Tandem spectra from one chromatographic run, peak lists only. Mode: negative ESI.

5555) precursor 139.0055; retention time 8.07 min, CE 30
96.9585:999 139.0061:367
89.9157:50 94.0708:46
131.9180:42

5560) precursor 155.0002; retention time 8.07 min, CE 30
72.9914:999 121.7818:131
131.2982:130 130.8382:121
141.3984:119 100.5584:109
95.8053:105

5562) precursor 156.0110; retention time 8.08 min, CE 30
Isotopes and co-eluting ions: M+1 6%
156.0110:999 92.0490:435
79.9796:34 78.9719:16
95.0285:8

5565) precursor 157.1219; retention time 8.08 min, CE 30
157.1218:999 113.9246:750
98.9375:204 75.0071:149
93.0527:101 113.0958:41
89.0230:36 85.9912:23

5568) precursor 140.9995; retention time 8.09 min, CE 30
134.3406:999 84.2485:964
85.5189:944 94.8727:858

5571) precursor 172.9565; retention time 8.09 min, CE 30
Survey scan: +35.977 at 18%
154.9458:999 172.9565:204
76.9684:17 154.9761:13

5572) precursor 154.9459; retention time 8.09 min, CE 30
154.9458:999 72.9916:96
73.0279:17 131.8331:14
103.9108:13

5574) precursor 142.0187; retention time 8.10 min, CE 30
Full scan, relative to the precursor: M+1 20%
126.6923:999 94.6531:937

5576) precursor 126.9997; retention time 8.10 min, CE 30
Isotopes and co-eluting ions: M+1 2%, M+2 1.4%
102.8089:999 82.2215:933
107.3554:884 76.4838:838

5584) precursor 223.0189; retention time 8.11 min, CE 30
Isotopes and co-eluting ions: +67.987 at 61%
141.0154:999 99.0046:20
141.0503:20 202.9969:17
194.9808:15

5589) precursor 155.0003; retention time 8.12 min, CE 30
72.9916:999 107.7837:97
110.5944:96 134.6610:93
101.1555:93

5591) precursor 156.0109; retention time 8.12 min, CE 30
156.0109:999 92.0490:494
79.9794:20 78.9716:19
121.9922:9 114.0892:8

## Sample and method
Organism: Homo sapiens
Mass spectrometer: Thermo Q Exactive Plus Orbitrap
Sample: time: time point 20; material: jejunum lumen supernatant; method: CSH, negative mode; factor: Time point 20
Study: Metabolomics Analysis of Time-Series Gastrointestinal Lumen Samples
